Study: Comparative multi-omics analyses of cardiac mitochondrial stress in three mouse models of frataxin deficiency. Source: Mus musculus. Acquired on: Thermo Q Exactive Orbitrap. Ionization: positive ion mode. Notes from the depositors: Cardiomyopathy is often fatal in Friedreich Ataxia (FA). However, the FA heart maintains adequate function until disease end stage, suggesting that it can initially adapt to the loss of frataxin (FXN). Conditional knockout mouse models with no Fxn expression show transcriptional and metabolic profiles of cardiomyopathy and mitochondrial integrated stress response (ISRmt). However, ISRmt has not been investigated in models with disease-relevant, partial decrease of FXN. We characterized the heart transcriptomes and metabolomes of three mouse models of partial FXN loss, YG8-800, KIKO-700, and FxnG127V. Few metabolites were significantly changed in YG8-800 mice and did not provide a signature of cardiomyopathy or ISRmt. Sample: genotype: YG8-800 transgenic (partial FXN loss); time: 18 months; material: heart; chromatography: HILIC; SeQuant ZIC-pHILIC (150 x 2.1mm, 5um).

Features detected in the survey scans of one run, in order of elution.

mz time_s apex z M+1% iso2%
125.090 148 5.9e4 - - -
219.095 148 5.0e4 - - -
149.060 148 4.8e4 - - -
199.107 148 3.6e4 - - -
191.062 148 3.3e4 - - -
96.055 148 3.0e4 - - -
370.294 148 3.0e4 - - -
211.180 148 3.0e4 - - -
186.112 150 1.2e5 - - -
198.149 150 7.4e4 - - -
140.107 150 6.9e4 - - -
156.102 150 5.3e4 - - -
329.005 150 5.3e4 - - -
418.264 150 4.3e4 - - -
71.990 150 3.7e4 - - -
146.019 150 3.7e4 - - -
77.038 150 3.6e4 - - -
261.130 151 4.2e5 1 10 -
82.052 151 4.2e5 - - -
342.263 151 2.5e5 1 20 -
344.279 151 9.8e4 1 28 -
126.055 151 7.7e4 - - -
277.104 151 6.4e4 - - -
268.998 151 5.3e4 - - -
273.167 151 4.9e4 - - -
211.070 151 4.6e4 - - -
164.107 151 4.0e4 - - -
179.043 151 3.4e4 - - -
338.189 151 3.0e4 - - -
221.072 152 6.2e4 - - -
71.990 152 5.3e4 - - -
214.141 152 4.3e4 - - -
105.069 152 4.3e4 - - -
84.081 152 4.2e4 - - -
188.107 152 3.8e4 - - -
610.183 152 3.6e4 - - -
221.152 152 3.3e4 - - -
327.148 153 1.0e5 - - -
147.091 153 4.9e4 - - -
102.066 153 3.5e4 - - -
100.076 155 4.2e5 - - -
272.185 155 2.7e5 1 18 -
369.165 155 1.7e5 1 26 -
387.175 155 1.5e5 1 22 -
404.202 155 9.8e4 - - -
409.158 155 9.4e4 - - -
340.248 155 8.5e4 - - -
205.041 155 6.9e4 - - -
185.092 155 4.4e4 - - -
596.361 155 4.0e4 - - -
273.134 155 3.6e4 - - -
242.093 155 3.6e4 - - -
537.164 155 3.2e4 - - -
174.149 156 4.8e5 1 11 -
157.083 156 2.2e5 - - -
195.057 156 1.1e5 - - -
400.151 156 8.5e4 - - -
219.084 156 7.1e4 - - -
117.102 156 5.6e4 - - -
77.038 156 5.0e4 - - -
218.211 156 5.0e4 - - -
123.091 156 4.8e4 - - -
134.071 156 3.5e4 - - -
225.105 156 3.4e4 - - -
164.052 157 7.4e4 - - -
252.066 157 5.8e4 - - -
504.209 157 5.7e4 - - -
453.343 157 5.1e4 - - -
197.054 157 4.4e4 - - -
475.325 157 3.5e4 - - -
230.084 158 4.9e5 1 15 -
441.213 158 2.4e5 1 31 7
124.076 160 5.2e5 1 9 -
340.259 160 7.3e4 - - -
133.086 160 6.8e4 - - -
177.112 160 5.6e4 - - -
231.143 160 3.9e4 - - -
221.128 161 1.7e5 - - -
128.107 161 1.5e5 - - -
233.078 161 8.8e4 - - -
332.170 161 7.2e4 - - -
224.103 161 6.0e4 - - -
84.057 161 5.5e4 - - -
338.235 161 5.1e4 - - -
242.085 161 3.8e4 - - -
224.121 161 3.6e4 - - -
341.263 161 3.0e4 - - -
125.107 162 2.2e5 - - -
272.131 162 1.2e5 - - -
386.289 162 7.1e4 - - -
183.113 162 5.6e4 - - -
760.217 162 4.8e4 - - -
209.138 162 4.8e4 - - -
241.227 162 4.6e4 - - -
330.211 162 3.5e4 - - -
147.066 163 1.9e5 - - -
172.097 163 1.4e5 - - -
385.277 163 9.4e4 - - -
354.284 163 5.2e4 - - -
204.069 163 4.8e4 - - -
83.063 163 4.7e4 - - -
268.998 163 4.5e4 - - -
108.068 163 4.5e4 - - -
231.120 163 4.2e4 - - -
200.145 163 4.2e4 - - -
302.170 163 3.6e4 - - -
241.058 163 3.5e4 - - -
204.105 163 3.4e4 - - -
220.103 163 3.0e4 - - -
130.086 165 2.0e5 - - -
218.982 165 1.3e5 - - -
383.026 165 9.2e4 - - -
418.117 165 7.7e4 - - -
378.070 165 5.4e4 - - -
182.092 165 4.3e4 - - -
284.089 165 4.1e4 - - -
151.015 165 3.7e4 - - -
223.050 165 3.2e4 - - -
400.243 165 3.1e4 - - -
686.200 165 3.0e4 - - -
137.071 166 1.1e5 - - -
129.102 166 9.2e4 - - -
384.274 167 3.6e5 - - -
189.073 167 3.2e5 - - -
139.086 167 6.7e4 - - -
379.084 167 5.0e4 - - -
359.134 167 3.7e4 - - -
271.090 169 1.1e5 - - -
238.109 169 1.1e5 - - -
228.137 169 8.7e4 - - -
134.081 169 8.4e4 - - -
249.108 169 8.2e4 - - -
132.011 169 7.2e4 - - -
94.052 169 6.7e4 - - -
110.060 169 6.5e4 - - -
382.258 169 6.0e4 - - -
186.995 169 4.9e4 - - -
159.076 169 4.9e4 - - -
386.136 169 3.9e4 - - -
272.104 169 3.6e4 - - -
262.110 169 3.1e4 - - -
312.216 170 3.3e5 1 18 -
279.170 170 1.8e5 1 17 -
227.175 170 1.1e5 - - -
302.232 170 7.0e4 - - -
304.175 170 5.4e4 - - -
96.064 170 4.9e4 - - -
269.159 170 4.1e4 - - -
144.102 170 4.1e4 - - -
183.149 170 4.0e4 - - -
151.086 170 3.5e4 - - -
316.196 170 3.4e4 - - -
360.274 171 4.3e5 1 21 -
130.086 171 3.4e5 1 6 -
111.092 171 2.4e5 - - -
143.081 171 1.0e5 - - -
318.190 171 8.3e4 - - -
264.231 171 8.2e4 - - -
142.086 171 7.4e4 - - -
300.216 171 5.5e4 - - -
352.245 171 4.8e4 - - -
374.227 171 4.4e4 - - -
132.065 171 3.6e4 - - -
146.081 171 3.4e4 - - -
348.274 171 3.2e4 - - -
266.172 172 5.1e5 - - -
245.186 172 4.7e5 1 15 -
89.060 172 1.5e5 - - -
90.055 172 1.3e5 - - -
356.242 172 1.3e5 - - -
237.105 172 1.3e5 - - -
169.133 172 1.1e5 - - -
189.052 172 1.1e5 - - -
112.076 172 9.8e4 - - -
133.086 172 9.7e4 - - -
302.243 172 7.8e4 - - -
198.185 172 7.5e4 - - -
403.170 172 7.3e4 - - -
298.201 172 6.4e4 - - -
306.136 172 6.0e4 - - -
310.199 172 4.8e4 - - -
180.174 172 4.7e4 - - -
293.131 172 4.5e4 - - -
184.169 172 4.3e4 - - -
174.112 172 4.2e4 - - -
161.092 172 4.0e4 - - -
190.089 172 3.4e4 - - -
258.115 172 3.3e4 - - -
274.164 174 2.3e5 - - -
190.144 174 1.7e5 - - -
120.055 174 1.4e5 - - -
265.154 174 1.2e5 - - -
284.185 174 9.6e4 - - -
239.139 174 8.3e4 - - -
263.142 174 8.1e4 - - -
350.163 174 6.2e4 - - -
533.325 174 5.6e4 - - -
534.311 174 5.3e4 - - -
250.216 174 5.3e4 - - -
234.017 174 4.5e4 - - -
